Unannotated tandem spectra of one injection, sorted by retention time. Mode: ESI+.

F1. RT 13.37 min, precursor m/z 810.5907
Ion m/z, Intensity
184.066, 999
185.041, 419
767.549, 221
554.276, 103
484.264, 101
489.542, 87
485.373, 86
751.536, 30
793.502, 28
522.772, 23
528.454, 22

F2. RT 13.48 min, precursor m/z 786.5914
Ion m/z, Intensity
184.067, 999
185.116, 271
186.193, 147
743.396, 119
504.001, 29
645.406, 24
522.219, 16
503.147, 13
523.305, 11

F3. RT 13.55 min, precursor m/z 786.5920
Ion m/z, Intensity
184.041, 999
185.096, 318
186.108, 107
743.414, 40
482.469, 12
645.604, 11

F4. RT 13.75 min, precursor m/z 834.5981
Ion m/z, Intensity
550.335, 999
649.578, 943
524.379, 896
747.622, 710
506.461, 509
775.416, 473
736.715, 378
651.237, 304
627.471, 249
208.000, 242
774.399, 191
283.064, 179
450.150, 162
568.299, 135
552.429, 120
787.753, 107
520.309, 90
203.084, 73
354.787, 65
578.747, 54
461.437, 40
591.448, 23
530.409, 20
521.960, 16

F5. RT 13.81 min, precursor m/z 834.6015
Ion m/z, Intensity
524.232, 999
550.341, 856
506.332, 779
747.553, 624
649.362, 535
208.091, 296
736.423, 270
775.504, 121
774.348, 103
627.516, 94
450.047, 89
773.553, 86
568.406, 77
504.591, 72
522.262, 60
817.535, 59
552.705, 55
651.431, 39
650.731, 28
293.200, 20
578.253, 19
603.552, 16
378.320, 16
341.281, 13

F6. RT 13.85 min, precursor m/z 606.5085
Ion m/z, Intensity
589.404, 999
571.428, 285
337.229, 105
309.198, 41
311.155, 31
335.290, 20
339.276, 11

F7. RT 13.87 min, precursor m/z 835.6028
Ion m/z, Intensity
550.309, 999
551.307, 921
506.241, 821
748.414, 599
524.343, 499
525.549, 482
207.912, 422
507.354, 420
569.362, 285
524.895, 241
650.587, 221
627.301, 217
450.228, 212
747.622, 198
776.314, 197
649.262, 156
628.687, 145
736.642, 138
378.365, 112
568.328, 106
649.793, 103
737.450, 92
495.389, 89
553.312, 78
651.456, 68
552.775, 60
667.786, 57
578.266, 45

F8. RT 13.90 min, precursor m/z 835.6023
Ion m/z, Intensity
551.347, 999
524.300, 681
550.369, 603
525.383, 500
506.288, 421
748.415, 363
628.708, 329
341.312, 297
208.140, 257
776.435, 247
569.340, 208
650.545, 188
747.341, 169
649.410, 147
775.436, 134
627.681, 99
530.260, 92
563.572, 87
737.709, 80
568.293, 73
522.010, 69
271.226, 68
649.940, 63
549.355, 44
668.037, 40
507.362, 37
504.554, 35
497.530, 31

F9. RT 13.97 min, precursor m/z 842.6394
Ion m/z, Intensity
783.440, 999
478.422, 175
796.510, 163
586.437, 93
659.601, 58
760.721, 53
691.224, 31
501.953, 21
689.582, 18
782.495, 18

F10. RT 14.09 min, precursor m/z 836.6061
Ion m/z, Intensity
552.292, 999
551.392, 667
508.236, 511
651.538, 293
525.258, 181
554.523, 171
777.422, 170
526.373, 154
793.920, 150
550.317, 132
443.268, 112
507.460, 102
570.470, 92
768.327, 79
749.172, 77
487.301, 71
373.094, 62
524.515, 49
530.271, 47
667.361, 42
793.411, 39
653.479, 36
341.331, 33
210.076, 33
569.186, 24
295.265, 20
486.271, 13
506.865, 13

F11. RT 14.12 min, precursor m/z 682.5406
Ion m/z, Intensity
337.171, 999
665.432, 602
647.380, 126
311.175, 118
385.205, 107
293.227, 89
573.429, 51
339.324, 33
309.206, 28
387.327, 23
283.274, 22
227.083, 20
555.390, 20
335.175, 20
223.181, 17
269.228, 16
241.250, 13
383.168, 12
409.361, 11
295.145, 11
211.242, 11
591.640, 10

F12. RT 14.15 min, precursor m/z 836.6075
Ion m/z, Intensity
552.305, 999
651.432, 639
551.388, 541
524.389, 398
508.370, 387
793.404, 345
780.564, 166
487.417, 165
525.718, 163
777.399, 158
207.979, 150
525.196, 123
373.413, 112
749.403, 109
449.064, 103
530.106, 101
366.954, 99
629.426, 95
186.095, 87
486.416, 86
738.676, 85
568.880, 80
652.036, 80
691.564, 63
338.091, 55
510.421, 51
776.389, 47
526.481, 45

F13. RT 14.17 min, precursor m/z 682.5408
Ion m/z, Intensity
337.200, 999
665.462, 632
647.399, 156
311.176, 144
385.223, 107
293.188, 90
573.383, 33
339.235, 31
269.155, 20
227.124, 19
383.195, 16
387.390, 16
309.210, 16
555.416, 14
215.237, 13
335.320, 13
225.099, 12
223.189, 12
664.827, 12
213.216, 11
283.338, 11
211.256, 11
263.244, 11

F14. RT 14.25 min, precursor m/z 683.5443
Ion m/z, Intensity
666.365, 999
337.305, 635
338.185, 605
385.465, 220
386.748, 129
648.162, 127
571.713, 118
299.185, 117
435.224, 97
666.950, 96
486.501, 91
399.363, 80
583.907, 78
183.227, 77
388.400, 72
414.416, 69
365.148, 65
189.225, 63
211.226, 62
241.129, 59
403.133, 58
284.316, 42
265.182, 28
383.364, 21
339.182, 20
526.182, 19
312.364, 19

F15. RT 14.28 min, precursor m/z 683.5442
Ion m/z, Intensity
666.490, 999
338.186, 883
337.215, 821
312.246, 153
386.338, 148
648.391, 120
311.241, 102
294.318, 89
385.241, 79
340.279, 75
339.285, 46
384.343, 44
223.225, 35
269.210, 33
556.529, 32
227.223, 24
336.222, 23
500.424, 23
310.073, 21
293.285, 21
211.171, 21
309.296, 19
389.800, 18
487.597, 18
524.460, 17
502.527, 17
450.377, 16
553.354, 16

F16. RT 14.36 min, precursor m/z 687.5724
Ion m/z, Intensity
351.146, 999
407.185, 423
670.451, 253
652.509, 235
359.171, 197
366.289, 172
337.296, 126
368.416, 27
385.299, 20
269.141, 17
271.318, 13
669.650, 12
364.353, 12
354.317, 11
573.559, 10
383.178, 10

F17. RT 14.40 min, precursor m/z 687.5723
Ion m/z, Intensity
351.137, 999
670.437, 583
407.203, 467
652.395, 339
366.247, 318
359.202, 185
337.214, 133
368.258, 49
269.261, 48
287.256, 40
669.555, 33
364.248, 32
573.596, 27
383.240, 26
385.416, 22
285.281, 21
271.155, 20
652.941, 16
365.304, 16
267.032, 16
303.366, 13
353.272, 13
492.436, 12
201.220, 11
378.386, 10

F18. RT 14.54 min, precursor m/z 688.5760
Ion m/z, Intensity
351.114, 999
352.230, 952
408.182, 649
407.217, 607
360.100, 229
359.142, 222
338.180, 203
337.304, 149
383.017, 36
161.197, 36
353.144, 21
612.219, 14

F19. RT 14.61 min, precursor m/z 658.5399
Ion m/z, Intensity
641.570, 999
337.251, 633
623.493, 166
360.960, 145
640.817, 124
497.380, 97
313.067, 53
322.279, 48
339.680, 37
314.105, 37
243.179, 33
363.181, 27
380.224, 22
534.506, 22
311.959, 16

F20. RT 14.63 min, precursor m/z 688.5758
Ion m/z, Intensity
351.166, 999
352.181, 910
407.175, 454
408.287, 397
360.348, 158
338.084, 126
359.069, 124
337.376, 56
384.306, 33
386.450, 31
303.678, 14
303.039, 13
326.865, 12
404.229, 12

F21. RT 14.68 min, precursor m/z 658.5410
Ion m/z, Intensity
641.396, 999
337.207, 712
623.387, 228
361.185, 103
287.218, 66
339.337, 41
549.569, 34
269.229, 28
311.337, 20
313.307, 16
387.348, 15
359.316, 12
263.190, 12
407.320, 11
203.221, 10
503.473, 10
465.412, 10

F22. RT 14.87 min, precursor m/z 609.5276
Ion m/z, Intensity
592.425, 999
574.404, 783
214.261, 175
312.091, 117
227.214, 74
337.305, 65
310.364, 36
259.273, 22

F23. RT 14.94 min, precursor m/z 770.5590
Ion m/z, Intensity
629.438, 999
628.464, 886
627.485, 140
342.311, 46
341.272, 32
671.631, 19
343.335, 14

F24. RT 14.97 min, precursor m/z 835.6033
Ion m/z, Intensity
775.415, 999
776.406, 793
551.292, 506
524.958, 265
506.522, 162
651.428, 122
569.526, 97
493.380, 84
652.765, 84
816.807, 77
568.641, 72
525.593, 65
652.247, 61
550.650, 47
650.502, 46
639.580, 32
577.676, 30

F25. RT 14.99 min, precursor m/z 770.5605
Ion m/z, Intensity
629.437, 999
628.486, 584
627.508, 104
341.253, 44
342.259, 40
343.258, 14

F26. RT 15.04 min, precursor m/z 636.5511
Ion m/z, Intensity
619.429, 999
601.507, 252
339.242, 128
337.144, 63
184.046, 47
461.409, 42
337.821, 27
383.200, 19
481.265, 17
310.810, 16
573.380, 16
519.588, 15

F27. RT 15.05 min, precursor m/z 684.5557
Ion m/z, Intensity
667.385, 999
649.499, 307
387.370, 201
411.481, 173
547.319, 117
329.286, 93
371.326, 75
487.582, 50
666.678, 49
293.091, 25
339.364, 22
197.182, 18
597.455, 18

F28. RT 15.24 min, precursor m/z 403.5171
Ion m/z, Intensity
311.288, 999
385.307, 553
329.354, 302
347.248, 138
287.204, 129
291.216, 99
295.229, 95
293.316, 68
289.315, 67
385.850, 59
191.138, 59
205.147, 46
229.050, 46
333.041, 39
343.138, 37
178.047, 36
306.273, 23
249.273, 22
270.818, 20
161.182, 20
181.091, 19
361.273, 18
213.273, 18
255.273, 18
185.182, 18

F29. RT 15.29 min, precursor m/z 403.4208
Ion m/z, Intensity
311.298, 999
329.256, 913
385.368, 905
347.233, 564
319.341, 475
305.334, 317
367.284, 315
384.814, 200
241.228, 196
263.217, 194
287.268, 182
349.378, 180
327.263, 177
199.191, 171
159.163, 141
171.134, 136
261.252, 123
135.180, 92
289.218, 90
333.300, 87
205.236, 83
186.229, 75
277.048, 70
283.323, 68
273.229, 61
183.226, 57
145.182, 32
249.273, 31

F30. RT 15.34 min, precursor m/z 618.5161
Ion m/z, Intensity
600.443, 999
599.485, 708
526.434, 178
525.504, 133
544.443, 130
543.457, 98
520.382, 73
519.429, 73
506.372, 68
534.414, 63
533.370, 61
505.381, 53
491.329, 44
582.438, 39
339.296, 36
561.386, 36
508.433, 35
562.432, 33
524.986, 33
492.360, 31
548.387, 30
507.454, 29
359.254, 28
547.375, 28
345.297, 28
261.323, 27
581.449, 27
317.229, 26

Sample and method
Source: Mus musculus
Mass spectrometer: LTQ-FT Thermo Scientific
Preparation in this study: Lipid droplets isolated from mouse liver, lipids extracted, diluted 1:50 for TG and 1:3 for phospholipids; reverse-phase C18 UHPLC (Hypersil GOLD) with positive ESI on LTQ-FT Ultra.
Sample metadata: genotype: wild type; treatment: fasted, normal chow diet; material: hepatocyte lipid droplets; method: phospholipid positive mode LC-MS, FT-ICR
Dataset: MetaboLights MTBLS26 - GNPS Lipidomic analysis of lipid droplets from murine hepatocytes reveals distinct signatures for nutritional stress.
